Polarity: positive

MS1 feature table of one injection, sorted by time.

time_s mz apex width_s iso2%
513 113.017 1.3e1 8 -
513 100.012 7.1e0 4 -
513 127.968 7.1e0 7 -
515 117.933 8.1e0 8 -
515 182.982 3.2e1 5 -
516 112.952 1.5e1 5 -
516 139.020 8.9e0 3 -
517 154.996 2.8e1 3 -
518 187.973 9.1e0 6 -
518 201.015 1.2e1 6 -
518 102.095 1.0e1 6 -
519 169.980 1.7e1 5 -
519 159.972 1.9e1 11 -
521 114.971 1.4e1 5 -
522 143.961 1.7e1 6 -
522 303.879 1.0e1 6 -
523 141.005 1.0e1 4 -
523 130.009 7.1e0 4 -
524 274.861 8.1e0 4 -
524 115.964 1.9e1 3 -
525 154.997 3.7e1 17 -
525 143.965 2.0e1 4 -
525 485.282 9.0e0 5 -
525 100.012 7.1e0 4 -
526 199.991 7.1e0 6 -
528 102.093 1.6e1 19 -
529 184.983 2.7e1 4 -
529 113.015 1.2e1 4 -
529 142.965 1.1e1 6 -
529 114.974 9.1e0 3 -
529 137.994 7.1e0 4 -
530 182.983 2.7e1 4 -
530 169.986 1.8e1 3 -
530 139.987 2.3e1 18 -
530 159.971 1.3e1 5 -
530 100.014 7.1e0 5 -
531 110.019 3.7e1 18 -
531 100.509 2.8e1 44 -
531 171.998 1.3e1 7 -
531 102.014 8.0e0 6 -
533 115.968 3.1e1 9 -
533 158.006 1.0e1 2 -
534 199.996 8.1e0 3 -
534 182.989 2.2e1 7 -
535 112.518 1.5e1 10 -
535 159.964 1.4e1 3 -
535 110.020 4.1e1 9 -
535 147.969 6.7e0 6 -
536 115.966 2.1e1 4 -
536 113.018 1.1e1 8 -
538 186.961 5.3e1 5 -
538 143.962 1.8e1 6 -
539 154.992 3.0e1 4 -
539 184.989 1.5e1 6 -
539 171.996 1.5e1 7 -
541 182.983 2.8e1 11 -
541 142.962 1.5e1 7 -
541 112.520 1.0e1 5 -
542 111.521 2.1e1 39 -
542 117.961 1.8e1 6 -
542 165.985 1.0e1 8 -
542 147.972 7.1e0 4 -
542 102.011 6.7e0 7 -
543 155.000 3.0e1 8 -
544 115.968 1.9e1 3 -
544 404.211 2.2e1 4 -
544 130.011 9.1e0 3 -
544 129.964 7.1e0 4 -
545 100.507 2.1e1 3 -
545 337.274 9.1e0 6 -
546 158.006 1.4e1 7 -
546 115.965 2.4e1 11 -
547 258.896 1.5e1 4 -
548 156.973 2.2e1 4 -
548 102.094 2.0e1 7 -
548 112.516 1.3e1 8 -
548 434.240 1.0e1 4 -
549 466.225 4.8e1 5 -
549 486.093 2.4e1 6 -
549 425.142 2.1e1 3 -
549 389.197 1.9e1 6 -
549 112.960 1.7e1 7 -
549 449.273 1.4e1 10 -
549 489.117 1.0e1 3 -
549 147.069 9.1e0 4 -
550 100.010 1.1e1 4 -
551 114.968 9.9e0 6 -
551 149.950 8.1e0 3 -
552 143.956 1.5e1 4 -
553 102.091 1.7e1 6 -
553 142.963 1.5e1 11 -
553 213.881 9.1e0 4 -
554 184.990 1.3e1 9 -
554 201.007 1.5e1 5 -
555 117.959 9.2e0 5 -
555 154.999 2.5e1 6 -
556 159.962 1.8e1 6 -
556 101.074 7.1e0 4 -
556 145.967 7.1e0 4 -
557 337.270 1.3e1 6 -
557 277.191 6.6e0 3 -
558 467.282 2.1e1 10 -
558 145.962 1.2e1 3 -
558 110.018 3.6e1 47 -
558 139.988 2.7e1 6 -
558 449.271 1.4e1 6 -
559 128.955 5.0e1 6 -
559 179.105 8.1e0 4 -
560 113.014 1.3e1 3 -
560 337.281 1.2e1 7 -
560 303.881 8.1e0 6 -
560 117.932 9.1e0 2 -
561 130.007 8.1e0 6 -
563 275.200 1.0e1 4 -
563 101.069 7.1e0 5 -
564 115.966 2.7e1 24 -
564 143.963 2.2e1 6 -
564 169.975 1.7e1 7 -
564 112.958 1.5e1 4 -
564 171.991 1.5e1 5 -
566 111.982 2.3e1 7 -
566 111.521 1.8e1 5 -
566 158.002 1.7e1 13 -
566 112.517 1.3e1 10 -
566 258.886 1.2e1 4 -
567 110.521 7.1e0 5 -
567 156.999 8.1e0 2 -
568 143.959 1.8e1 4 -
568 449.261 8.1e0 4 -
569 201.010 1.5e1 3 -
569 102.512 7.1e0 3 -
570 130.966 4.9e1 4 -
570 130.015 8.1e0 5 -
571 185.984 1.2e1 5 -
571 156.988 1.0e1 5 -
572 159.971 1.3e1 11 -
572 145.958 7.1e0 5 -
572 114.976 1.1e1 4 -
572 187.970 8.1e0 2 -
573 154.999 3.4e1 13 -
573 140.955 9.1e0 3 -
573 138.977 8.1e0 5 -
574 114.971 1.0e1 5 -
575 417.243 1.0e1 5 -
575 303.884 1.2e1 9 -
575 117.960 1.1e1 6 -
575 101.508 1.0e1 5 -
576 149.958 1.1e1 6 -
577 241.885 2.5e1 5 -
577 143.962 2.2e1 3 -
577 113.018 1.3e1 5 -
577 258.896 1.1e1 5 -
578 111.986 2.5e1 12 -
578 130.970 5.3e1 6 -
578 171.988 1.4e1 4 -
579 184.982 2.3e1 6 -
579 102.093 1.1e1 4 -
580 111.520 1.9e1 11 -
580 146.987 7.1e0 4 -
581 182.979 3.1e1 3 -
581 169.977 1.6e1 4 -
581 124.957 8.1e0 3 -
581 101.511 7.1e0 5 -
582 139.989 3.0e1 7 -
582 113.014 1.5e1 13 -
583 275.203 1.3e1 4 -
585 241.890 2.3e1 4 -
585 153.989 8.1e0 3 -
586 111.521 2.0e1 7 -
586 111.983 2.0e1 4 -
586 100.010 1.5e1 4 -
586 101.072 7.1e0 4 -
587 140.954 6.3e0 5 -
587 154.995 3.2e1 7 -
589 102.093 1.4e1 6 -
589 130.968 5.2e1 23 -
591 184.989 2.1e1 7 -
591 139.027 8.1e0 4 -
592 182.984 2.1e1 4 -
592 159.971 1.5e1 5 -
593 186.961 5.1e1 5 -
593 130.009 1.1e1 4 -
593 117.957 1.2e1 4 -
594 183.082 3.6e1 5 -
594 115.966 3.0e1 16 -
594 158.002 1.4e1 6 -
595 111.984 2.4e1 23 -
595 102.091 1.6e1 11 -
595 140.965 6.4e0 5 -
596 112.958 1.4e1 6 -
597 112.517 1.5e1 15 -
597 125.969 8.8e0 6 -
597 139.986 3.5e1 14 -
598 130.970 4.3e1 4 -
598 201.010 1.3e1 4 -
598 112.963 1.6e1 5 -
598 100.015 1.0e1 6 -
599 101.070 9.1e0 5 -
599 126.954 7.1e0 5 -
599 171.989 9.1e0 4 -
600 145.937 1.8e1 3 -
600 130.008 8.1e0 4 -
601 241.886 2.4e1 9 -
601 415.208 1.2e1 5 -
602 113.018 9.9e0 7 -
602 446.247 7.2e0 2 -
603 156.989 1.4e1 8 -
603 112.960 1.2e1 3 -
604 110.019 4.2e1 18 -
604 182.981 3.1e1 6 -
604 143.963 2.8e1 5 -
604 303.887 1.1e1 4 -
604 199.989 6.2e0 5 -
604 159.964 1.3e1 3 -
604 176.974 7.1e0 5 -
606 184.991 2.1e1 10 -
606 245.879 9.1e0 2 -
606 201.007 1.6e1 3 -
606 135.119 1.0e1 4 -
607 204.971 7.9e0 7 -
607 346.303 1.3e1 4 -
608 243.893 9.1e0 5 -
608 186.959 4.7e1 8 -
608 115.967 3.4e1 21 -
608 303.896 1.2e1 5 -
609 184.985 2.7e1 7 -
609 143.958 2.0e1 7 -
609 102.092 1.8e1 6 -
609 137.988 1.1e1 6 -
611 185.999 7.1e0 3 -
611 182.985 2.4e1 5 -
611 142.955 8.4e0 3 -
612 360.310 2.8e1 6 -
612 112.959 2.3e1 2 -
612 113.016 1.9e1 9 -
612 140.994 1.2e1 4 -
613 241.884 2.9e1 23 -
613 191.178 1.2e1 4 -
614 143.962 2.6e1 4 -
614 111.981 2.2e1 4 -
615 159.973 1.2e1 5 -
615 101.071 9.1e0 10 -
615 110.523 7.1e0 5 -
615 186.964 4.7e1 6 -
615 367.143 3.0e1 2 -
615 699.353 2.6e1 3 -
616 153.974 7.1e0 5 -
616 112.958 2.0e1 4 -
616 243.888 9.1e0 3 -
616 156.972 8.9e0 3 -
616 125.971 7.6e0 3 -
617 335.254 1.7e1 6 -
617 142.964 8.1e0 5 -
617 149.955 7.1e0 5 -
617 130.969 4.7e1 10 -
617 139.989 3.5e1 11 -
617 366.643 1.0e1 2 -
618 158.000 1.5e1 6 -
619 128.952 4.2e1 4 -
619 366.151 1.7e1 4 -
619 404.345 2.5e1 10 -
619 182.985 2.1e1 4 -
619 112.516 1.6e1 9 -
620 165.982 8.1e0 4 -
621 659.371 5.1e1 5 -
621 130.966 4.2e1 4 -
621 169.983 1.6e1 5 -
622 354.279 4.3e1 4 -
622 660.385 2.5e1 5 -
622 368.144 2.3e1 5 -
622 113.016 1.8e1 8 -
622 262.231 9.1e0 4 -
622 142.992 7.9e0 5 -
622 367.149 5.5e1 4 -
622 335.262 3.3e1 4 -
622 143.960 2.3e1 4 -
622 366.655 1.7e1 4 -
623 130.008 7.1e0 4 -
624 110.525 7.1e0 5 -
625 390.321 2.6e1 3 -
625 303.893 1.3e1 5 -
625 171.991 1.2e1 5 -
626 139.991 4.1e1 15 -
626 169.977 1.4e1 9 -
627 182.982 2.6e1 8 -
627 100.011 1.3e1 18 -
627 128.952 4.4e1 5 -
627 140.996 1.4e1 8 -
628 115.965 2.6e1 18 -
628 112.959 1.8e1 6 -
628 185.987 7.1e0 4 -
628 130.968 4.1e1 28 -
629 201.005 1.4e1 9 -
629 114.971 1.1e1 14 -
629 130.006 8.1e0 4 -
630 186.963 4.7e1 6 -
631 149.948 8.1e0 5 -
631 694.412 5.1e1 5 -
632 730.301 4.5e1 5 -
632 303.887 9.1e0 11 -
633 335.262 3.1e1 7 -
633 154.995 2.3e1 5 -
633 102.090 1.1e1 2 -
633 140.993 1.5e1 5 -
633 367.656 1.1e1 6 -
634 184.988 2.4e1 6 -
634 158.003 1.1e1 5 -
635 165.984 9.7e0 5 -
636 154.998 2.1e1 4 -
637 100.015 1.2e1 5 -
637 243.216 9.1e0 4 -
637 497.316 2.7e1 4 -
637 515.318 2.5e1 4 -
637 571.251 1.4e1 5 -
637 201.003 1.2e1 4 -
637 471.068 8.1e0 3 -
638 367.150 4.7e1 6 -
638 101.074 1.2e1 8 -
638 677.377 1.0e1 4 -
638 275.205 7.1e0 7 -
638 731.289 5.6e1 5 -
638 186.957 4.2e1 3 -
638 367.640 1.6e1 4 -
639 368.151 2.3e1 4 -
639 112.962 1.4e1 10 -
639 140.992 2.0e1 3 -
640 236.940 8.1e0 5 -
641 577.290 8.8e0 4 -
641 125.965 6.9e0 7 -
642 111.523 2.5e1 4 -
642 130.971 3.2e1 6 -
642 112.517 1.8e1 9 -
643 143.965 2.9e1 3 -
643 243.892 1.1e1 5 -
643 100.957 8.6e0 6 -
643 101.512 7.1e0 7 -
643 147.970 7.1e0 9 -
643 154.996 2.4e1 5 -
643 140.957 9.1e0 4 -
644 185.989 1.0e1 5 -
644 182.986 2.2e1 4 -
644 130.010 8.1e0 3 -
645 242.887 7.1e0 5 -
645 100.509 3.7e1 52 -
646 139.990 4.4e1 29 -
646 114.968 1.0e1 5 -
646 101.070 8.1e0 6 -
647 241.882 1.9e1 4 -
647 101.007 7.0e0 8 -
648 186.961 4.8e1 9 -
648 111.986 2.0e1 6 -
648 100.013 9.1e0 4 -
649 128.951 3.9e1 4 -
649 145.928 1.3e1 5 -
650 182.984 3.6e1 5 -
650 112.516 1.5e1 6 -
650 110.519 1.0e1 4 -
651 143.959 2.5e1 2 -
651 112.521 1.9e1 6 -
651 101.013 7.1e0 4 -
651 236.932 8.1e0 3 -
652 128.954 4.5e1 16 -
652 169.978 1.4e1 4 -
652 100.010 1.2e1 7 -
653 520.274 2.7e1 4 -
653 114.974 1.1e1 4 -
653 114.013 7.9e0 4 -
653 144.989 7.3e0 6 -
654 112.963 1.3e1 3 -
655 111.520 3.0e1 19 -
655 243.889 1.6e1 11 -
655 110.019 4.8e1 62 -
655 113.018 1.9e1 9 -
656 241.887 2.9e1 10 -
656 165.984 7.1e0 3 -
657 101.506 7.1e0 5 -
657 236.946 7.1e0 3 -
658 126.964 8.1e0 5 -
658 186.965 4.8e1 4 -
658 111.981 1.5e1 7 -
658 101.069 1.3e1 4 -
659 102.093 1.2e1 3 -
659 112.959 1.2e1 8 -
659 223.987 7.1e0 3 -
659 142.992 6.9e0 13 -
660 154.993 2.2e1 3 -
661 144.975 1.1e1 2 -
661 101.011 1.0e1 9 -
662 115.965 3.0e1 17 -
662 117.958 1.3e1 3 -
662 169.977 1.2e1 5 -
663 130.968 3.7e1 21 -
663 100.008 1.2e1 5 -
663 153.985 8.9e0 3 -
663 140.998 1.7e1 5 -
663 158.004 1.3e1 5 -
663 185.988 1.1e1 6 -
664 358.815 7.1e0 5 -
664 128.954 3.8e1 18 -
665 143.962 3.2e1 14 -
